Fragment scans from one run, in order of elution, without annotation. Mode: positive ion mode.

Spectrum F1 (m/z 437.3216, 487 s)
435.315 <250>; 420.370 <375>; 419.369 <974>; 419.332 <412>; 406.754 <300>; 405.336 <312>; 392.361 <262>; 326.215 <250>; 321.214 <287>; 285.118 <275>; 284.205 <337>; 281.187 <250>; 233.135 <250>; 231.137 <287>; 225.127 <550>; 216.138 <300>; 211.143 <262>; 200.153 <250>; 199.148 <287>; 197.124 <250>; 195.121 <999>; 183.118 <300>; 173.132 <287>; 162.096 <262>; 161.090 <312>; 158.958 <237>; 157.103 <237>; 150.940 <300>; 149.126 <250>; 149.096 <237>; 133.085 <300>; 123.116 <387>; 119.082 <237>; 107.080 <237>; 97.972 <337>; 91.054 <250>

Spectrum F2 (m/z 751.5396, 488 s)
750.005 <381>; 749.528 <628>; 749.480 <247>; 749.422 <330>; 748.527 <659>; 748.389 <288>; 748.035 <278>; 747.540 <340>; 746.036 <237>; 744.077 <278>; 741.844 <247>; 713.366 <299>; 689.511 <247>; 683.453 <237>; 682.284 <247>; 549.344 <257>; 509.334 <247>; 499.458 <257>; 451.335 <247>; 429.271 <247>; 414.817 <247>; 396.139 <257>; 365.134 <515>; 337.102 <463>; 309.274 <299>; 295.192 <237>; 249.147 <237>; 231.191 <381>; 173.154 <999>; 117.083 <330>; 115.108 <401>

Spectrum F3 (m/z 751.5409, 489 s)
750.026 <337>; 749.509 <580>; 748.519 <419>; 747.524 <297>; 747.052 <324>; 744.064 <297>; 729.888 <364>; 719.548 <324>; 533.412 <324>; 515.329 <324>; 471.323 <297>; 441.365 <364>; 423.324 <297>; 365.136 <486>; 337.109 <486>; 310.288 <324>; 309.271 <472>; 303.229 <297>; 291.230 <297>; 255.152 <324>; 249.207 <500>; 233.172 <432>; 227.158 <351>; 223.086 <378>; 215.166 <364>; 209.120 <364>; 177.139 <283>; 176.132 <297>; 173.152 <648>; 159.136 <297>; 157.113 <297>; 155.104 <324>; 119.081 <297>; 117.090 <999>; 115.107 <553>; 91.050 <297>

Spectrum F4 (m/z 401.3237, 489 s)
399.306 <291>; 399.253 <405>; 398.329 <367>; 384.338 <240>; 383.328 <455>; 365.314 <278>; 345.184 <253>; 313.134 <240>; 291.266 <999>; 285.259 <316>; 257.223 <266>; 247.168 <253>; 229.149 <253>; 217.151 <278>; 203.177 <240>; 199.072 <240>; 190.153 <253>; 185.129 <253>; 179.182 <354>; 175.145 <519>; 167.085 <278>; 165.087 <266>; 163.105 <266>; 160.085 <342>; 151.094 <291>; 149.094 <316>; 144.093 <607>; 141.113 <367>; 133.103 <253>; 131.085 <519>; 119.082 <291>; 109.097 <278>; 107.086 <240>; 105.069 <291>; 95.085 <304>; 91.052 <329>

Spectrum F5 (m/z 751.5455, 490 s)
749.381 <260>; 748.636 <229>; 748.568 <343>; 748.458 <302>; 748.031 <239>; 745.540 <229>; 703.780 <250>; 692.439 <239>; 591.497 <281>; 469.280 <218>; 463.380 <229>; 451.251 <218>; 394.803 <260>; 392.712 <218>; 381.117 <302>; 379.217 <218>; 365.135 <999>; 356.779 <208>; 348.298 <208>; 337.100 <687>; 313.197 <218>; 309.206 <260>; 283.268 <218>; 236.184 <218>; 233.120 <260>; 175.136 <333>; 174.159 <271>; 173.154 <708>; 163.073 <229>; 121.069 <250>; 117.089 <218>; 115.112 <364>; 115.074 <260>

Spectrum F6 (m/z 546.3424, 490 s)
544.420 <97>; 543.422 <64>; 528.385 <54>; 520.288 <72>; 512.391 <61>; 510.390 <72>; 509.385 <150>; 467.411 <193>; 467.353 <93>; 466.409 <788>; 451.393 <175>; 450.385 <222>; 449.380 <999>; 430.434 <75>; 407.381 <79>; 407.353 <68>; 338.096 <79>; 337.104 <147>; 331.204 <86>; 309.269 <68>; 290.291 <68>; 289.167 <68>; 273.249 <75>; 239.147 <104>; 199.136 <118>; 137.103 <82>

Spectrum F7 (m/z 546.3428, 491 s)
544.368 <60>; 543.419 <110>; 543.372 <112>; 529.488 <68>; 513.421 <94>; 511.381 <78>; 468.412 <110>; 467.409 <170>; 466.407 <626>; 451.382 <57>; 450.386 <433>; 449.380 <999>; 432.858 <65>; 397.224 <65>; 355.208 <57>; 337.100 <107>; 328.142 <57>; 299.289 <63>; 279.698 <60>; 262.260 <65>; 261.107 <60>; 253.140 <73>; 239.149 <154>; 228.204 <68>; 228.138 <63>; 221.140 <65>; 199.169 <60>; 191.069 <68>; 187.149 <63>; 185.120 <65>; 181.085 <60>; 177.086 <65>; 171.139 <57>; 149.055 <68>; 125.131 <70>; 96.014 <89>

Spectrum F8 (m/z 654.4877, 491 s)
652.442 <189>; 651.443 <142>; 638.495 <138>; 637.478 <150>; 621.428 <51>; 604.325 <87>; 549.422 <83>; 485.073 <90>; 451.347 <75>; 444.380 <98>; 428.370 <75>; 370.973 <75>; 363.202 <83>; 339.103 <79>; 338.106 <248>; 337.104 <342>; 313.299 <126>; 312.295 <322>; 311.292 <999>; 307.255 <102>; 284.705 <87>; 283.257 <79>; 283.154 <75>; 279.220 <75>; 246.165 <75>; 241.135 <106>; 231.208 <79>; 219.133 <98>; 213.162 <83>; 173.147 <75>; 167.070 <98>; 155.103 <75>; 139.105 <90>; 137.133 <94>; 123.074 <83>; 109.105 <79>

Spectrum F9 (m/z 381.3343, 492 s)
379.271 <215>; 379.155 <163>; 330.324 <176>; 300.269 <163>; 299.288 <170>; 298.261 <157>; 289.282 <183>; 285.268 <183>; 283.236 <222>; 255.207 <176>; 241.193 <326>; 227.176 <294>; 221.224 <202>; 213.162 <333>; 207.135 <157>; 203.185 <163>; 199.145 <353>; 193.186 <209>; 187.145 <157>; 175.148 <268>; 173.132 <372>; 165.160 <189>; 163.148 <261>; 161.134 <157>; 159.115 <640>; 147.115 <411>; 145.099 <999>; 144.086 <163>; 142.076 <222>; 133.100 <516>; 117.066 <183>; 111.119 <150>; 109.097 <157>; 107.964 <150>; 105.068 <340>; 95.085 <202>

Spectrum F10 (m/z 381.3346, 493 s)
334.308 <491>; 320.153 <421>; 287.280 <543>; 286.260 <421>; 275.274 <403>; 273.251 <421>; 271.236 <578>; 261.251 <964>; 255.202 <596>; 253.193 <403>; 242.195 <473>; 241.192 <596>; 227.177 <666>; 221.232 <736>; 213.162 <649>; 207.207 <403>; 173.129 <806>; 161.132 <578>; 159.114 <859>; 156.095 <508>; 153.161 <421>; 147.116 <596>; 145.053 <385>; 142.074 <491>; 141.160 <385>; 133.102 <999>; 131.084 <385>; 129.065 <403>; 125.130 <683>; 123.118 <456>; 119.081 <421>; 111.116 <403>; 109.095 <403>; 107.974 <421>; 107.084 <473>; 105.067 <421>

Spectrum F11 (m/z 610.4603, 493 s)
595.471 <73>; 593.458 <108>; 591.525 <73>; 531.369 <70>; 456.336 <77>; 425.357 <94>; 421.362 <77>; 419.332 <70>; 418.331 <94>; 412.351 <87>; 396.368 <73>; 351.260 <66>; 337.101 <94>; 329.248 <70>; 315.167 <73>; 312.298 <241>; 311.292 <999>; 309.105 <66>; 303.115 <80>; 297.160 <70>; 285.245 <84>; 277.214 <87>; 273.170 <70>; 268.159 <70>; 267.155 <192>; 265.247 <66>; 265.159 <80>; 255.234 <73>; 241.255 <80>; 229.154 <77>; 219.204 <66>; 216.150 <91>; 193.120 <105>; 177.086 <77>; 133.098 <70>; 117.075 <80>

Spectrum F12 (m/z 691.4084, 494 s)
689.528 <182>; 689.480 <231>; 689.444 <281>; 665.450 <190>; 655.450 <248>; 654.443 <239>; 653.462 <446>; 641.930 <182>; 607.493 <256>; 505.337 <256>; 483.365 <611>; 471.368 <231>; 437.204 <314>; 416.227 <380>; 415.231 <660>; 398.225 <314>; 397.222 <727>; 391.247 <206>; 353.081 <182>; 341.221 <182>; 281.260 <239>; 277.227 <190>; 249.175 <173>; 243.211 <182>; 227.199 <182>; 227.125 <999>; 217.110 <173>; 209.077 <487>; 181.998 <182>; 175.112 <173>; 171.097 <182>; 153.089 <173>; 147.108 <173>; 125.094 <396>; 97.103 <248>; 95.087 <330>

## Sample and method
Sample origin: Homo sapiens
Mass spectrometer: maXis
Study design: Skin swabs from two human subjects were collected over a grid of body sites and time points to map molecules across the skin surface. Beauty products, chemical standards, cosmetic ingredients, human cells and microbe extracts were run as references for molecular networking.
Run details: material: skin swab
Project: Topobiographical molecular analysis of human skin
